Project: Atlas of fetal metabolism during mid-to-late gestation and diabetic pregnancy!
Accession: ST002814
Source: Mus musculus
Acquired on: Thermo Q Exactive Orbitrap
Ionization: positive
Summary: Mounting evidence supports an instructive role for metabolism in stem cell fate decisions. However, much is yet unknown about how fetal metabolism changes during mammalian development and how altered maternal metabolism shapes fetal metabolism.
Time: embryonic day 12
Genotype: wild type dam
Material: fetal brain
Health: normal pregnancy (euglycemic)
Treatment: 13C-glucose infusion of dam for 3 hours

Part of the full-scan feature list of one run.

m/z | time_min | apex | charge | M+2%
212.0148 | 13.76 | 1.2e4 | - | -
215.0152 | 13.76 | 1.1e4 | - | -
158.9213 | 13.76 | 1.0e4 | - | -
113.0709 | 13.76 | 6.0e3 | - | -
232.1898 | 13.76 | 4.7e3 | - | -
129.0906 | 13.76 | 4.2e3 | - | -
212.1374 | 13.82 | 2.0e4 | - | -
195.9733 | 13.82 | 6.9e3 | - | -
128.0815 | 13.82 | 4.5e3 | - | -
325.8949 | 13.88 | 1.4e4 | - | -
320.9268 | 13.88 | 9.9e3 | - | -
300.8425 | 13.88 | 8.6e3 | - | -
245.1485 | 13.88 | 4.8e3 | - | -
262.8870 | 13.94 | 9.4e4 | - | -
274.9580 | 13.94 | 8.2e4 | - | -
279.9134 | 13.94 | 5.0e4 | - | -
284.8687 | 13.94 | 4.7e4 | - | -
306.8506 | 13.94 | 1.6e4 | - | -
366.9089 | 13.94 | 1.2e4 | - | -
469.0184 | 13.94 | 1.0e4 | - | -
344.9271 | 13.94 | 1.0e4 | - | -
473.9739 | 13.94 | 8.8e3 | - | -
360.9042 | 13.94 | 8.2e3 | - | -
255.2307 | 13.94 | 5.7e3 | - | -
316.1602 | 13.94 | 4.0e3 | - | -
118.0904 | 14.00 | 5.1e3 | - | -
186.1846 | 14.06 | 5.0e3 | - | -
216.1950 | 14.06 | 5.0e3 | - | -
161.0915 | 14.06 | 4.5e3 | - | -
394.1871 | 14.06 | 4.4e3 | - | -
223.9534 | 14.11 | 1.8e4 | - | -
242.9983 | 14.11 | 1.4e4 | - | -
212.1173 | 14.11 | 1.2e4 | - | -
171.9923 | 14.17 | 3.8e3 | - | -
212.0722 | 14.23 | 1.4e4 | - | -
314.1777 | 14.23 | 5.4e3 | - | -
174.1483 | 14.23 | 5.0e3 | - | -
135.0800 | 14.23 | 4.5e3 | - | -
337.8974 | 14.29 | 1.6e5 | - | -
354.9238 | 14.29 | 1.1e5 | - | -
342.8527 | 14.29 | 4.2e4 | - | -
359.8792 | 14.29 | 4.2e4 | - | -
364.8346 | 14.29 | 3.5e4 | - | -
400.8938 | 14.29 | 2.0e4 | - | -
386.8161 | 14.29 | 1.2e4 | - | -
270.1798 | 14.29 | 7.1e3 | - | -
342.2004 | 14.29 | 6.4e3 | - | -
306.1796 | 14.29 | 4.5e3 | - | -
218.1095 | 14.29 | 4.4e3 | - | -
405.8486 | 14.35 | 1.2e4 | - | -
468.8565 | 14.35 | 6.7e3 | - | -
416.8708 | 14.35 | 6.6e3 | - | -
382.1983 | 14.35 | 6.0e3 | - | -
278.2101 | 14.35 | 4.6e3 | - | -
388.1946 | 14.35 | 4.2e3 | - | -
213.1113 | 14.35 | 4.1e3 | - | -
277.0936 | 14.41 | 7.5e3 | - | -
84.0447 | 14.41 | 5.4e3 | - | -
342.1683 | 14.47 | 4.7e3 | - | -
212.0106 | 14.53 | 2.0e4 | - | -
78.9560 | 14.53 | 4.5e3 | - | -
193.1427 | 14.59 | 4.4e3 | - | -
209.0682 | 14.71 | 2.5e4 | - | -
312.9988 | 14.76 | 7.2e3 | - | -
279.0919 | 14.76 | 5.7e3 | - | -
232.1897 | 14.76 | 4.6e3 | - | -
340.0397 | 14.76 | 4.5e3 | - | -
206.1383 | 14.76 | 4.3e3 | - | -
280.2620 | 14.82 | 3.0e4 | - | -
296.2568 | 14.82 | 6.9e3 | - | -
161.0915 | 14.82 | 5.2e3 | - | -
106.9715 | 14.82 | 4.7e3 | - | -
251.0533 | 14.82 | 4.6e3 | - | -
104.0742 | 14.82 | 4.6e3 | - | -
434.8900 | 14.88 | 2.3e4 | - | -
417.8632 | 14.88 | 1.1e4 | - | -
497.8852 | 14.88 | 1.0e4 | - | -
439.8458 | 14.88 | 6.8e3 | - | -
118.0901 | 14.88 | 5.7e3 | - | -
192.1587 | 14.88 | 5.4e3 | - | -
394.1873 | 14.88 | 5.1e3 | - | -
91.0544 | 14.88 | 3.9e3 | - | -
100.0394 | 14.94 | 5.3e3 | - | -
198.1482 | 14.94 | 4.8e3 | - | -
212.1313 | 15.00 | 3.2e4 | - | -
255.2307 | 15.00 | 5.1e3 | - | -
220.1319 | 15.00 | 5.0e3 | - | -
212.1387 | 15.12 | 1.3e4 | - | -
212.0676 | 15.17 | 8.3e3 | - | -
249.1951 | 15.17 | 4.4e3 | - | -
212.1169 | 15.23 | 1.6e4 | - | -
251.0533 | 15.23 | 5.4e3 | - | -
186.1846 | 15.23 | 4.0e3 | - | -
300.1932 | 15.29 | 4.3e3 | - | -
212.0582 | 15.35 | 4.9e4 | - | -
221.0224 | 15.35 | 5.6e3 | - | -
245.1484 | 15.35 | 5.0e3 | - | -
199.0138 | 15.35 | 4.1e3 | - | -
193.0941 | 15.41 | 4.8e4 | - | -
171.9922 | 15.41 | 6.3e3 | - | -
353.2051 | 15.41 | 5.4e3 | - | -
272.2571 | 15.41 | 4.8e3 | - | -
215.1566 | 15.41 | 4.2e3 | - | -
375.9356 | 15.47 | 1.5e4 | - | -
373.9433 | 15.47 | 8.8e3 | - | -
142.0513 | 15.47 | 7.2e3 | - | -
298.2727 | 15.47 | 6.2e3 | - | -
214.1792 | 15.47 | 6.1e3 | - | -
189.1479 | 15.47 | 5.4e3 | - | -
81.0173 | 15.47 | 4.9e3 | - | -
164.1357 | 15.47 | 4.4e3 | - | -
212.0606 | 15.52 | 6.2e4 | - | -
340.0273 | 15.52 | 8.0e3 | - | -
104.0592 | 15.52 | 5.7e3 | - | -
354.0218 | 15.52 | 5.0e3 | - | -
91.0540 | 15.52 | 4.8e3 | - | -
216.1949 | 15.52 | 4.4e3 | - | -
253.9655 | 15.52 | 4.4e3 | - | -
370.9802 | 15.58 | 9.4e3 | - | -
454.8675 | 15.58 | 7.3e3 | - | -
211.8476 | 15.58 | 5.6e3 | - | -
406.8855 | 15.58 | 4.3e3 | - | -
275.0897 | 15.64 | 2.6e4 | - | -
432.8850 | 15.64 | 7.6e3 | - | -
239.1479 | 15.64 | 5.9e3 | - | -
190.1432 | 15.69 | 6.9e3 | - | -
331.9427 | 15.69 | 5.8e3 | - | -
355.9433 | 15.69 | 5.4e3 | - | -
230.1738 | 15.69 | 5.0e3 | - | -
352.9697 | 15.69 | 4.9e3 | - | -
156.1378 | 15.69 | 4.7e3 | - | -
212.1138 | 15.75 | 1.5e4 | - | -
202.0678 | 15.75 | 1.2e4 | - | -
123.0068 | 15.75 | 6.7e3 | - | -
143.0697 | 15.75 | 5.7e3 | - | -
281.9692 | 15.75 | 5.4e3 | - | -
220.1766 | 15.75 | 5.4e3 | - | -
223.9791 | 15.75 | 5.3e3 | - | -
118.0904 | 15.75 | 5.2e3 | - | -
212.1264 | 15.81 | 6.1e4 | 1 | -
219.9882 | 15.81 | 6.2e3 | - | -
377.9242 | 15.81 | 5.6e3 | - | -
314.0479 | 15.81 | 5.1e3 | - | -
217.0810 | 15.81 | 4.7e3 | - | -
190.9566 | 15.81 | 4.7e3 | - | -
200.1718 | 15.81 | 4.6e3 | - | -
227.1379 | 15.81 | 4.5e3 | - | -
120.1017 | 15.81 | 4.4e3 | - | -
153.0501 | 15.81 | 4.2e3 | - | -
212.0723 | 15.86 | 1.8e4 | - | -
156.9900 | 15.86 | 7.1e3 | - | -
212.0683 | 15.92 | 1.1e4 | - | -
257.9662 | 15.92 | 7.1e3 | - | -
259.9616 | 15.98 | 6.4e3 | - | -
171.0877 | 15.98 | 5.7e3 | - | -
104.0591 | 15.98 | 5.2e3 | - | -
250.1790 | 15.98 | 5.2e3 | - | -
160.1074 | 15.98 | 4.7e3 | - | -
272.2571 | 15.98 | 4.3e3 | - | -
205.1176 | 15.98 | 4.1e3 | - | -
274.0557 | 16.04 | 2.4e4 | - | -
378.8988 | 16.04 | 1.3e4 | - | -
161.0915 | 16.04 | 4.4e3 | - | -
122.0060 | 16.10 | 4.6e4 | - | -
299.2566 | 16.10 | 5.5e3 | - | -
198.0160 | 16.10 | 5.1e3 | - | -
252.0477 | 16.10 | 5.0e3 | - | -
198.1482 | 16.10 | 4.8e3 | - | -
275.9768 | 16.15 | 6.9e3 | - | -
118.0904 | 16.15 | 5.2e3 | - | -
253.9657 | 16.15 | 5.1e3 | - | -
232.1898 | 16.15 | 4.6e3 | - | -
157.0279 | 16.21 | 1.2e4 | - | -
256.9821 | 16.21 | 8.4e3 | - | -
225.0193 | 16.21 | 7.0e3 | - | -
253.1464 | 16.21 | 6.5e3 | - | -
154.0857 | 16.21 | 5.4e3 | - | -
124.0434 | 16.21 | 5.0e3 | - | -
91.0540 | 16.21 | 4.9e3 | - | -
536.1627 | 16.21 | 4.5e3 | - | -
186.1847 | 16.21 | 4.2e3 | - | -
141.0504 | 16.27 | 5.2e4 | - | -
251.9770 | 16.27 | 1.9e4 | - | -
203.9929 | 16.27 | 7.1e3 | - | -
311.9433 | 16.27 | 6.6e3 | - | -
453.9006 | 16.27 | 5.8e3 | - | -
216.0472 | 16.27 | 5.7e3 | - | -
239.9631 | 16.38 | 1.1e4 | - | -
437.9230 | 16.38 | 7.4e3 | - | -
300.1932 | 16.38 | 5.5e3 | - | -
212.1770 | 16.44 | 3.1e4 | - | -
346.9801 | 16.44 | 2.1e4 | - | -
212.1217 | 16.44 | 1.2e4 | - | -
100.0244 | 16.44 | 5.5e3 | - | -
226.1068 | 16.44 | 5.1e3 | - | -
294.0238 | 16.44 | 5.1e3 | - | -
199.9892 | 16.44 | 4.7e3 | - | -
198.0068 | 16.44 | 4.4e3 | - | -
288.1943 | 16.44 | 4.4e3 | - | -
212.0137 | 16.50 | 2.7e4 | - | -
